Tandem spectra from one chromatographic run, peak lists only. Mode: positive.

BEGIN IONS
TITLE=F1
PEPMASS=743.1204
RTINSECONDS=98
622.0296 100
122.0972 26
623.0334 19
105.0690 11
540.0126 3
END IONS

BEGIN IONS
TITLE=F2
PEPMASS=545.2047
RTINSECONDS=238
267.1206 100
301.0741 96
302.0779 18
268.1238 15
269.1360 8
303.0687 5
120.0816 4
136.0756 3
226.0263 3
86.0985 3
84.0820 2
299.0572 2
171.1141 2
116.0694 2
END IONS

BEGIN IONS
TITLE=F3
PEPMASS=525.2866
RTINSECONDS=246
525.2880 100
156.0789 10
86.0965 9
120.0793 7
70.0668 7
523.2837 6
129.1027 6
201.1274 5
147.1159 5
136.0741 4
523.1855 4
245.1104 4
299.0861 4
240.1279 4
END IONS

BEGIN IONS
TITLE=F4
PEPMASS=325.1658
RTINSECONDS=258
164.0711 100
136.0756 43
182.0817 20
84.0818 8
126.0920 8
323.2421 7
260.1060 6
323.2036 6
137.0574 5
307.2039 4
196.0910 4
307.1522 4
183.0804 4
228.1013 4
END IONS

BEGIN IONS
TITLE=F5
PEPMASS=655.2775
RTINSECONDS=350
655.2780 100
389.2737 2
355.2566 2
175.1499 1
353.2507 1
END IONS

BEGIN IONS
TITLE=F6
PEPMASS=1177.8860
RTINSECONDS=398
357.2798 100
358.2831 26
375.2904 19
785.5938 14
786.5968 7
376.2938 5
339.2693 5
359.2862 3
767.5823 3
393.3009 2
END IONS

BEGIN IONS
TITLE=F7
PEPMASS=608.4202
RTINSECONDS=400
357.2799 100
449.2588 38
358.2835 29
467.2676 17
431.2486 13
450.2612 13
447.2426 7
468.2710 6
339.2663 5
432.2506 4
413.2384 4
359.2836 4
412.2724 4
135.1158 3
END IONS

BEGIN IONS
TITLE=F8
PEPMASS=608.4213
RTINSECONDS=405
357.2786 100
449.2561 44
358.2837 33
467.2693 21
431.2478 16
450.2635 11
468.2735 9
339.2701 7
263.1997 6
605.3709 5
181.1218 5
135.1163 5
432.2530 5
605.4039 5
END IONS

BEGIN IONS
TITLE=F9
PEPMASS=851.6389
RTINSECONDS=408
357.2799 100
358.2827 25
441.3371 16
423.3258 8
339.2695 7
457.2955 7
459.3467 6
177.1642 6
442.3410 6
395.3333 5
359.2837 4
247.1711 4
203.1802 4
233.1549 4
END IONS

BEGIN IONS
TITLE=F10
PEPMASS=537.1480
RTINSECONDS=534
535.2723 100
355.0737 17
299.0631 11
497.2823 11
223.0674 9
225.0433 9
282.2813 8
285.0113 8
356.0651 6
371.1065 6
507.2737 6
447.2206 5
437.2634 5
299.3059 4
END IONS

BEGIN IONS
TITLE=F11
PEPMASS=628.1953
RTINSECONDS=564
355.0708 100
223.0644 60
299.0623 54
285.0110 39
356.0710 36
359.0290 26
225.0447 24
371.1020 21
357.0694 18
300.0639 13
281.0525 10
297.0836 9
224.0644 9
286.0104 9
END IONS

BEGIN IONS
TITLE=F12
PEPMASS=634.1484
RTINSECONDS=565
634.1508 100
357.0680 83
356.0744 69
358.0651 69
301.0606 47
223.0653 45
225.0590 35
224.0639 31
359.0647 30
373.0988 28
285.0128 26
300.0644 25
299.0623 25
302.0611 24
END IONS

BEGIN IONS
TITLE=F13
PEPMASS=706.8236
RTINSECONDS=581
706.8229 100
438.2899 38
467.3118 30
409.2732 29
447.2896 27
175.1338 24
389.2487 22
621.4190 22
679.4576 22
380.2462 20
496.3250 19
505.3311 19
117.0899 18
680.4626 18
END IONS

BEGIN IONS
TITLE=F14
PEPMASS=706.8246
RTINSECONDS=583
706.8227 100
117.0912 26
409.2685 25
389.2515 24
621.4197 20
505.3405 19
496.3356 19
438.2881 19
175.1322 19
679.4601 18
563.3786 18
380.2461 17
447.2965 16
525.3519 14
END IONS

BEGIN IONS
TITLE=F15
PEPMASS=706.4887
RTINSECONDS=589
706.4869 100
447.2947 23
117.0908 19
679.4552 16
389.2505 15
438.2934 15
563.3795 13
409.2654 12
175.1336 12
621.4192 12
525.3530 12
505.3324 12
380.2497 11
467.3080 10
END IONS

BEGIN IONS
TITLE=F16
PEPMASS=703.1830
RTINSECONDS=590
447.2945 100
175.1335 89
505.3367 85
117.0905 84
679.4622 76
409.2695 71
467.3112 71
621.4230 70
389.2509 70
563.3785 66
233.1748 56
496.3326 51
157.1218 48
438.2915 47
END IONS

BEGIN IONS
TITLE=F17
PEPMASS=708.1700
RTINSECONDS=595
706.4864 100
706.1525 96
708.1682 16
409.2671 10
438.2890 9
679.4597 9
389.2531 9
505.3339 8
357.0703 8
447.2929 7
175.1340 6
621.4169 6
467.8123 6
496.3289 6
END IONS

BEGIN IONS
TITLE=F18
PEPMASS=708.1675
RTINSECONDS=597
706.4875 100
706.1531 87
708.1741 8
438.2896 8
496.8339 7
409.2654 7
679.4626 7
467.3099 6
117.0909 6
447.2922 5
380.2498 5
356.0697 5
438.7896 5
357.0692 5
END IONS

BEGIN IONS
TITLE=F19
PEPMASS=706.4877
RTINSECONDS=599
706.4871 100
447.2917 15
438.2881 15
117.0915 15
389.2516 14
355.0688 13
175.1342 13
467.3079 13
679.4619 12
621.4181 11
356.0675 11
496.3337 11
223.0651 10
299.0632 10
END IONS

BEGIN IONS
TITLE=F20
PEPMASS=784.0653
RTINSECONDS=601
175.1340 100
117.0909 69
447.2919 61
389.2529 59
233.1754 59
186.1237 58
679.4673 57
99.0803 52
621.4172 49
737.5050 49
525.8560 42
380.2449 42
115.0767 41
438.2888 40
END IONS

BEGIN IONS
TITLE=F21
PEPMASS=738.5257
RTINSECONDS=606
117.0911 100
175.1337 78
736.7347 74
108.0871 69
736.4963 64
563.3672 64
115.0754 63
735.4843 58
157.1228 55
101.0943 52
679.4587 48
409.2690 47
549.3616 46
99.0803 45
END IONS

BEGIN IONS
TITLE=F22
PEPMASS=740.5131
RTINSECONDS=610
740.5116 100
737.5038 17
738.5095 13
175.1326 13
447.2959 11
115.0767 10
99.0801 9
108.0848 9
505.3225 8
409.7705 8
621.4193 8
117.0900 8
438.2878 8
467.3112 8
END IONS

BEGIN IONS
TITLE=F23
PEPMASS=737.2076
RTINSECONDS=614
117.0905 100
389.2506 70
175.1329 64
433.2788 63
438.2887 61
447.2957 55
157.1239 53
735.4915 53
505.3379 53
665.4439 52
375.2340 46
723.4886 45
518.3433 43
233.1752 42
END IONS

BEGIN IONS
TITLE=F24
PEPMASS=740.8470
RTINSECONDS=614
740.8443 100
737.5009 23
117.0907 21
679.4623 14
467.3071 13
233.1761 13
389.2522 13
447.2943 13
175.1326 12
99.0806 12
505.3346 11
525.3456 10
518.3432 10
607.3989 10
END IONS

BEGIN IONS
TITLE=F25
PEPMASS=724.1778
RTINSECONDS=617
117.0912 100
175.1326 84
447.2916 56
621.4118 48
409.2672 44
389.2536 42
108.0856 40
115.0767 39
721.1644 38
721.4809 35
496.3341 34
563.3861 34
525.3624 34
380.2502 32
END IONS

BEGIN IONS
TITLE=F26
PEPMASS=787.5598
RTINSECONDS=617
784.2092 100
783.8770 96
784.5472 51
785.5123 49
786.0188 41
117.0900 18
784.8759 17
175.1345 16
783.5374 14
87.0458 12
284.8197 11
475.3056 11
99.0800 10
785.2064 10
END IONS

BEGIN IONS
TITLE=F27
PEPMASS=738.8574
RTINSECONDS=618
175.1348 100
431.2856 77
117.0922 76
467.3131 72
233.1785 68
563.3803 68
438.2885 63
166.1263 57
108.0865 55
157.1226 55
460.3034 54
679.4570 51
402.2582 48
736.9956 47
END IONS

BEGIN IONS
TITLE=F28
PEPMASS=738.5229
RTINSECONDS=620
467.3124 100
175.1332 95
433.2844 90
563.3778 79
496.3300 76
117.0909 75
621.4135 67
505.3373 66
157.1232 64
402.2598 64
723.4816 64
438.2893 56
409.2676 55
299.0635 54
END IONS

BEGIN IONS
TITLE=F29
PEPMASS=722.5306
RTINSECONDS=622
117.0909 100
438.2917 60
175.1318 59
409.2710 56
389.2524 53
496.3324 48
679.4650 47
447.2943 45
621.4178 42
157.1241 40
467.3094 37
563.3799 35
186.1247 33
409.7672 32
END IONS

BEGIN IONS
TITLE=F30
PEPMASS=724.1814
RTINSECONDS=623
447.2951 100
117.0908 80
505.3347 73
175.1331 70
409.2702 68
679.4569 61
496.3302 54
389.2505 46
621.4139 45
99.0800 45
438.2870 43
467.3106 41
233.1716 38
108.0868 37
END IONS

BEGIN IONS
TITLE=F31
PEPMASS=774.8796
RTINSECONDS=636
117.0926 100
175.1331 69
157.1222 62
505.3353 49
525.3500 48
725.4966 48
737.4949 42
447.2911 41
482.3096 41
725.8282 40
233.1728 40
99.0805 39
355.0698 38
389.2534 37
END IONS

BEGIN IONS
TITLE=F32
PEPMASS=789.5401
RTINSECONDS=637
789.5417 100
175.1339 14
447.2955 13
737.4991 12
467.3056 11
417.2645 11
740.5082 10
117.0913 10
157.1213 9
563.3843 9
533.3525 9
621.4263 8
388.2469 8
505.3354 8
END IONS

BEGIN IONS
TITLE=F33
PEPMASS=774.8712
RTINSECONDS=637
774.8702 100
175.1326 20
117.0923 20
447.2995 18
505.3322 18
157.1234 17
467.3137 16
108.0871 15
389.2523 15
737.4957 15
496.3325 14
409.2663 14
438.2876 14
725.8357 14
END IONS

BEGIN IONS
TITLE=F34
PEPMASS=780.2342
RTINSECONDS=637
725.8350 100
725.4923 75
726.1705 49
726.4990 34
117.0905 34
175.1343 27
409.2624 23
737.5017 22
380.2469 22
447.2942 21
679.4760 20
467.3111 20
554.3726 19
438.2922 19
END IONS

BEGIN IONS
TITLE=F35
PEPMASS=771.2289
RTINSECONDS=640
175.1341 100
117.0907 100
108.0854 83
186.1256 75
453.2957 71
505.3333 69
447.2917 64
540.3566 64
438.2952 64
157.1252 63
233.1743 62
737.5040 60
709.4749 59
511.8457 59
END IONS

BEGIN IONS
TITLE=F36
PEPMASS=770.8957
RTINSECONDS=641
117.0909 100
99.0810 91
233.1744 80
175.1325 79
511.3387 74
438.2891 71
496.3282 69
621.4148 65
540.3579 62
424.2767 58
467.3130 58
505.3398 58
453.3011 57
409.2648 57
END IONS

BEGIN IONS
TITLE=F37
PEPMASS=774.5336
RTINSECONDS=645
774.5318 100
725.4976 12
117.0907 11
453.2914 11
175.1344 11
409.2711 9
482.3182 9
725.8291 8
115.0753 8
438.7917 8
389.2530 8
424.2721 7
447.2967 7
679.4583 7
END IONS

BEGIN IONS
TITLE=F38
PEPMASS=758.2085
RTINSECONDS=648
175.1320 100
157.1058 73
496.3252 65
756.4977 65
117.0914 65
554.3780 64
402.2564 64
373.2392 63
547.3692 61
723.4860 58
431.2817 57
460.7998 55
233.1745 54
737.4953 54
END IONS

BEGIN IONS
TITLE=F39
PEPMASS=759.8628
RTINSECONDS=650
759.8566 100
157.1219 12
117.0907 11
402.2608 9
505.3352 9
460.3063 8
723.4927 7
447.2921 7
389.2428 7
467.3141 7
380.2457 7
438.2887 7
621.4182 7
496.3275 6
END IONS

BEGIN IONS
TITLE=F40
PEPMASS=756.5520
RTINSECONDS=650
117.0922 100
175.1339 67
409.2719 66
489.3235 63
438.2901 58
447.2852 54
679.4590 54
518.3415 53
157.1232 51
525.3546 51
563.3795 48
433.2764 43
467.3143 41
554.3679 40
END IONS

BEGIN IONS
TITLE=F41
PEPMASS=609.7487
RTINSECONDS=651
609.7489 100
107.9671 7
389.2549 7
447.2888 5
327.3413 5
282.2774 5
186.1263 5
438.8019 4
496.3340 4
END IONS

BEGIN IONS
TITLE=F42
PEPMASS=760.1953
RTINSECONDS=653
760.1902 100
409.2695 15
175.1336 12
402.2596 12
460.3045 12
518.3498 12
117.0902 11
723.4928 11
373.2349 11
505.3359 10
389.2500 10
467.3120 10
438.2899 9
489.3218 8
END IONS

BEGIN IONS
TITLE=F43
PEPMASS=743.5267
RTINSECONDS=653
740.5006 100
740.8430 90
740.1690 76
447.2961 66
409.2670 49
438.2864 49
679.4670 45
737.5022 45
725.5016 41
467.3098 40
740.2358 38
740.7422 38
741.1812 38
621.4156 37
END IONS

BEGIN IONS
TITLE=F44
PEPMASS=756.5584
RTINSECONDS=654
117.0901 100
402.2546 80
175.1318 75
467.3117 74
496.3297 69
438.2923 64
438.7904 53
99.0792 51
380.2480 51
547.8674 51
433.2755 50
157.1203 50
460.3002 50
737.5003 49
END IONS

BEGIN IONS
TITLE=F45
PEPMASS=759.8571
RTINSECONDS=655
759.8572 100
117.0909 11
460.3070 10
447.2958 10
99.0817 8
467.3127 8
431.2807 8
175.1331 7
489.3204 7
157.1245 7
525.3497 7
438.2919 7
402.2654 6
518.3484 6
END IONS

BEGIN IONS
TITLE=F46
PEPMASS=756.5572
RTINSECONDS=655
117.0910 100
175.1344 94
409.2703 79
431.2810 78
447.2892 73
525.3586 73
467.3122 72
433.2851 71
157.1068 71
402.2590 66
621.4199 64
157.1218 64
563.3751 61
489.3254 61
END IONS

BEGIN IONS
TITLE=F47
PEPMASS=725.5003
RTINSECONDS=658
725.4986 100
447.2925 14
438.2891 12
409.2687 12
389.2508 11
679.4598 11
621.4216 10
117.0916 10
467.3112 10
496.3291 9
380.2486 8
505.3333 8
175.1336 8
563.3777 6
END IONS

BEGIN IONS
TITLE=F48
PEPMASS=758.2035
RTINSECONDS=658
175.1333 100
117.0927 78
460.3055 74
157.1224 63
467.3116 59
679.4684 56
447.2937 55
186.1249 54
621.4169 54
737.5032 54
563.3804 51
438.2846 50
489.8281 47
409.2659 47
END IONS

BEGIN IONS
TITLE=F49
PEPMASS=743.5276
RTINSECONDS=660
117.0900 100
563.3794 62
380.2454 62
438.2851 61
679.4595 59
389.2520 57
525.3533 57
505.3383 56
737.5121 54
467.3094 54
175.1312 52
186.1246 52
740.4974 51
554.3796 48
END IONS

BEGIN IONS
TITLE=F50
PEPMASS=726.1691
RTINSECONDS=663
726.1665 100
117.0918 15
447.2953 15
438.2892 13
505.3380 12
679.4620 11
467.3113 10
496.8325 10
380.2443 10
496.3323 10
621.4169 9
389.2474 9
99.0805 8
409.2702 8
END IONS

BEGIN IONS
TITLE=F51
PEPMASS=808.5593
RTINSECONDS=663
808.5552 100
117.0909 19
759.8558 16
563.3751 9
759.5363 9
417.2657 9
99.0830 8
467.3130 8
564.3900 8
157.1229 7
453.3001 7
525.3483 7
806.5468 6
313.2015 6
END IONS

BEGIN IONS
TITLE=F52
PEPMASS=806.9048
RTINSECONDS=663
803.5568 100
803.2233 81
803.8957 77
804.2197 31
175.1355 22
117.0917 19
804.5505 17
233.1761 17
99.0786 15
554.3828 14
525.3516 14
475.3050 13
447.2909 12
496.3256 12
END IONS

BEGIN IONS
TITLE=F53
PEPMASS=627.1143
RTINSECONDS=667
158.9660 100
621.4116 78
624.0294 76
563.3768 62
409.2705 60
355.0700 55
389.2559 55
226.9496 49
447.2972 45
90.9775 44
467.3145 43
505.3298 43
117.0898 42
438.2812 40
END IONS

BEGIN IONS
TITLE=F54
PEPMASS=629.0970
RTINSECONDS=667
629.0970 100
447.2932 13
158.9643 6
505.3380 6
389.2563 6
117.0905 5
175.1342 5
621.4250 5
380.2489 4
313.1979 4
622.4201 4
563.3801 4
554.3715 4
438.2871 3
END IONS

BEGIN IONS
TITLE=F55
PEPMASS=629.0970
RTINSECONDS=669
629.0974 100
505.3340 9
447.2912 8
621.4321 8
175.1333 7
438.2930 6
389.2535 5
158.9645 5
525.3554 5
380.2441 5
355.0663 5
563.3865 4
467.3117 4
409.2653 4
END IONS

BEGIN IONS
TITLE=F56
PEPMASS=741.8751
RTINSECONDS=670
438.2904 100
737.5031 93
409.2701 88
467.3073 81
496.3307 72
505.3321 72
447.2920 70
525.3517 69
117.0914 66
679.4600 65
621.4146 65
380.2489 65
175.1344 56
438.7913 54
END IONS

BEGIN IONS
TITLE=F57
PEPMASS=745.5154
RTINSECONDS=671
745.5168 100
467.3091 17
409.2679 14
496.3307 14
447.2921 14
438.2901 14
380.2483 13
525.3513 12
117.0912 10
389.2516 10
737.5037 10
554.3753 10
679.4636 10
505.3356 9
END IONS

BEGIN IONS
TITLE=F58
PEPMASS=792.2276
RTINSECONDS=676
744.8454 100
745.1788 84
175.1338 76
117.0909 73
438.2946 69
563.3839 68
380.2524 60
482.3246 59
496.3302 54
233.1750 54
745.5179 53
467.3097 53
157.1217 50
409.2713 50
END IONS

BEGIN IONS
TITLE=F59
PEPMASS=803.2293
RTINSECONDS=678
803.2266 100
745.1841 55
745.5146 33
744.8500 30
496.3318 24
438.2933 18
745.8490 18
409.2684 17
447.2955 17
467.3099 15
186.1255 15
525.3566 14
117.0906 13
157.1243 11
END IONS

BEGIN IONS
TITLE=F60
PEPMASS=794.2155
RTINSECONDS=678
794.2173 100
744.8534 31
745.1780 30
745.5155 23
745.8494 21
117.0909 16
175.1321 14
447.2904 14
467.3126 12
511.3339 12
389.2549 12
438.2884 12
482.3171 11
679.4634 11
END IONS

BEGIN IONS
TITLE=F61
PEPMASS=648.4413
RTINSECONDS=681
648.4448 100
438.2871 8
389.2511 7
117.0895 6
447.2945 6
621.4177 6
563.3771 5
380.2506 5
525.3474 4
506.3391 4
645.4319 4
505.3340 4
467.3145 4
496.8330 4
END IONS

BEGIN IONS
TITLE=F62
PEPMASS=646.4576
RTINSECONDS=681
644.6930 100
175.1345 86
505.3363 79
117.0913 70
621.4161 56
389.2490 55
644.4324 55
438.2880 51
644.9402 51
186.1282 47
467.3100 41
313.2011 40
409.2665 40
107.9679 38
END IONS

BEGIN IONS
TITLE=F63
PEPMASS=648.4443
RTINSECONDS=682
648.4449 100
158.9656 9
447.2949 6
563.3824 5
226.9517 5
175.1341 5
380.2507 5
117.0907 4
621.4111 4
186.1262 4
409.2651 4
467.3124 4
313.1991 4
505.3431 4
END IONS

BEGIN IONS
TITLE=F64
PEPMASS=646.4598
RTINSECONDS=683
447.2933 100
505.3378 94
644.9399 88
644.4418 82
644.6908 80
389.2507 80
90.9772 77
380.7537 73
467.3127 71
409.2628 70
563.3798 69
117.0914 67
175.1339 63
331.2108 58
END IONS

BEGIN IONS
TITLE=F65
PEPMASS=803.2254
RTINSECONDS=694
803.2244 100
745.1807 21
467.3092 18
745.5159 17
745.8478 15
438.2885 13
409.2679 13
525.8568 12
795.5398 11
744.8425 11
447.2935 11
226.9538 10
583.3988 10
525.3503 10
END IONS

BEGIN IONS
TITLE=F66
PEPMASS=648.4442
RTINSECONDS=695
648.4446 100
621.4199 6
389.2540 5
447.2927 4
563.3817 4
438.2909 4
467.3082 4
186.1246 4
409.2670 4
525.3524 4
117.0918 3
554.3730 3
438.7853 3
496.8338 3
END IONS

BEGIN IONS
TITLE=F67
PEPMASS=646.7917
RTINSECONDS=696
447.2929 100
563.3749 83
621.4188 80
505.3337 74
389.2489 68
438.2908 66
380.2457 65
644.6910 64
117.0910 55
644.9377 53
525.3590 49
409.2699 48
157.1033 47
467.8080 41
END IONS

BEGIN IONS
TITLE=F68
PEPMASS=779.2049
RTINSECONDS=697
779.2059 100
117.0895 13
409.2684 9
489.3208 8
518.3434 7
438.2920 7
525.3489 7
99.0800 7
467.3180 6
373.2444 6
438.7967 6
491.3182 5
576.8836 5
777.0256 5
END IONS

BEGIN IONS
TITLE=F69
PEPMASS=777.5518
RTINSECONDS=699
438.2853 100
175.1322 80
525.3578 66
518.3463 65
554.3643 61
117.0910 60
489.3223 58
226.9511 52
433.2807 49
467.3063 47
447.2909 46
679.4608 44
737.5136 41
774.8608 41
END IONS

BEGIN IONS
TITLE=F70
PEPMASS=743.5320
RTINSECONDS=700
117.0911 100
467.3138 95
409.2696 86
447.2929 78
438.2901 72
496.3264 71
679.4545 67
389.2538 63
737.5036 63
380.2494 62
525.3539 52
467.8147 48
525.8603 45
505.3363 44
END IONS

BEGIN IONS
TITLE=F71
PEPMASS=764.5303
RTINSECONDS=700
764.5311 100
438.2895 19
226.9527 18
744.8485 17
745.1793 14
745.5154 13
117.0923 12
525.3500 10
679.4572 9
496.3307 8
737.5120 7
467.3067 7
157.1098 7
438.7940 6
END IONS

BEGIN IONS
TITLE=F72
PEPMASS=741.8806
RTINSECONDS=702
438.2906 100
467.3123 84
496.3293 80
117.0907 78
505.3359 77
389.2481 75
621.4219 75
525.3515 70
409.2693 63
447.2939 63
737.4954 59
467.8122 54
739.9914 51
679.4627 51
END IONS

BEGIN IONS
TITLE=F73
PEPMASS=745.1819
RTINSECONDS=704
745.1816 100
409.2685 9
467.3094 8
525.3538 7
496.3311 7
117.0920 7
389.2550 6
679.4589 6
351.2250 6
438.7971 6
737.5018 6
621.4161 5
175.1322 5
467.8138 5
END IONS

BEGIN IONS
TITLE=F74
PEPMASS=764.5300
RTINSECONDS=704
764.5291 100
438.2896 16
467.3114 15
226.9514 15
117.0903 14
447.2953 12
496.3313 12
745.1756 11
505.3347 11
389.2514 11
525.3514 10
737.5053 10
438.7967 9
380.7527 8
END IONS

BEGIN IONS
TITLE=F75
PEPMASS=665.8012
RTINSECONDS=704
226.9527 100
389.2537 45
158.9647 39
621.4222 35
438.2873 35
447.2930 32
90.9778 32
663.4471 32
380.2455 31
331.2101 26
243.9417 25
371.2440 23
186.1261 22
496.3243 22
END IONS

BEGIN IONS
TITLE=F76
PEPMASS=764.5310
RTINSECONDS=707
764.5314 100
496.3301 13
438.2891 11
525.3539 9
467.3095 9
409.2679 9
737.5001 8
447.2958 7
380.2472 7
554.3765 7
745.1865 7
496.8325 6
389.2492 6
226.9541 6
END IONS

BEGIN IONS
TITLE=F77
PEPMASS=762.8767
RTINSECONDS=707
467.3109 100
496.3307 79
447.2961 66
737.5046 65
621.4200 61
679.4578 61
505.3377 58
117.0909 58
467.8109 54
525.3556 52
438.2886 51
409.2695 49
563.3769 47
554.3730 46
END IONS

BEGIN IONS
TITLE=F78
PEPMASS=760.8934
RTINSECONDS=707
467.3085 100
438.2914 90
175.1331 89
467.8168 88
496.3334 84
525.3505 82
409.2713 77
737.5034 77
496.8343 76
505.3313 69
525.8487 60
447.2953 60
117.0917 59
679.4618 52
END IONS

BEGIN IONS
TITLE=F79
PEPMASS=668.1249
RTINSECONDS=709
668.1279 100
226.9516 28
389.2539 13
158.9644 12
447.2953 12
438.2894 11
175.1350 10
621.4212 10
496.3330 9
409.2696 8
380.2437 7
563.3759 7
467.3102 6
186.1260 6
END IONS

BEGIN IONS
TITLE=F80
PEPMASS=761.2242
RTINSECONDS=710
496.3341 100
467.3125 95
409.2683 89
438.2892 70
737.5035 67
233.1759 62
447.2952 58
679.4646 56
117.0909 54
409.7701 52
554.3723 51
525.3483 50
563.3839 48
175.1333 48
END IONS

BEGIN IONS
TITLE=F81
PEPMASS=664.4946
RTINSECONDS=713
158.9647 100
226.9512 98
447.2953 91
389.2523 79
175.1344 77
621.4203 75
496.3335 69
409.2685 62
117.0905 61
438.2887 59
351.2311 53
662.9529 53
505.3408 50
467.3095 45
END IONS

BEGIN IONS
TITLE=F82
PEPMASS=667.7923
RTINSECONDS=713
667.7917 100
226.9531 9
389.2520 6
505.3360 6
447.2990 5
621.4208 5
409.2661 5
438.2922 5
563.3824 5
380.2435 4
525.3495 4
117.0911 4
158.9644 4
467.3078 3
END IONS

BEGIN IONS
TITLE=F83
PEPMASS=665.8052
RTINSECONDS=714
158.9650 100
563.3758 98
447.2956 97
226.9533 93
621.4209 89
389.2542 73
663.4459 70
663.1971 69
380.2457 63
505.3342 57
496.3295 55
157.1042 54
467.3120 52
438.7861 52
END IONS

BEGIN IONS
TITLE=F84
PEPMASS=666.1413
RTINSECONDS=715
226.9539 100
117.0911 78
505.3362 77
447.2910 72
158.9646 69
663.4514 67
563.3795 66
663.1996 57
389.2519 57
621.4116 56
496.3361 53
175.1320 53
438.2910 53
467.3128 50
END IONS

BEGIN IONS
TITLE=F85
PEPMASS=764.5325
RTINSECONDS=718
764.5292 100
467.3116 11
438.2891 10
409.2689 10
467.8133 9
525.3531 8
554.3753 8
737.5038 8
496.3331 8
389.2526 7
505.3369 7
380.2485 7
679.4626 6
563.3772 6
END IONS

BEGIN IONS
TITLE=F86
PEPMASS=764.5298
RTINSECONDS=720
764.5293 100
467.3119 10
409.2699 10
496.3290 8
438.2890 8
380.2473 7
447.2948 7
554.3737 7
737.5038 7
505.3369 7
389.2522 7
117.0911 6
679.4621 6
525.3546 5
END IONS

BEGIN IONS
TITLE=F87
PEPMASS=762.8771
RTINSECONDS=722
496.3322 100
438.2888 93
525.3529 88
467.3116 78
737.5015 75
389.2540 68
467.8112 67
447.2956 61
186.1248 61
409.2688 57
621.4203 57
380.2476 55
679.4637 55
175.1350 53
END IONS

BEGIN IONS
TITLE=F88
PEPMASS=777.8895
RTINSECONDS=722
547.3733 100
431.2819 84
186.1239 82
438.2897 81
157.1230 79
489.3204 78
665.4440 77
554.3731 76
373.2402 75
433.2829 73
389.2567 72
737.5042 69
776.2822 68
525.3466 64
END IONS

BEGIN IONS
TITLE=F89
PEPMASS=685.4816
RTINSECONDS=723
226.9519 100
90.9772 97
87.0449 88
621.4103 88
117.0908 82
467.3130 81
496.3328 78
505.3312 68
667.4576 65
389.2506 62
438.7911 62
175.1320 61
158.9650 61
233.1789 59
END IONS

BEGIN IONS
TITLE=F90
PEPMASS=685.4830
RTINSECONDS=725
226.9503 100
438.2911 73
563.3687 66
389.2492 63
175.1340 58
243.9424 52
380.2437 51
409.2666 49
496.8365 48
525.3618 46
505.3301 45
117.0933 43
447.2878 42
90.9766 41
END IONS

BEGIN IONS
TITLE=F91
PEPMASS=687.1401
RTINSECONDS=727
687.1396 100
685.2143 27
685.4631 26
684.9622 17
409.2726 8
158.9651 7
389.2521 7
679.4579 7
563.3785 5
438.2888 5
467.8105 5
505.3319 5
667.7972 5
496.8359 5
END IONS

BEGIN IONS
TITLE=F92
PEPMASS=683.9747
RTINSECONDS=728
681.2146 100
681.4615 76
505.3343 67
681.7172 52
226.9508 50
621.4139 43
680.9645 40
447.2969 39
679.4654 38
99.0798 37
554.3688 35
389.2525 35
563.3792 35
313.1990 33
END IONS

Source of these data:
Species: Rattus norvegicus
Mass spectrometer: impact
Material: cecal content
Method: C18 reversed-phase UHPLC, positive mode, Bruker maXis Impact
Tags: GNPS, Metabolomics
MassIVE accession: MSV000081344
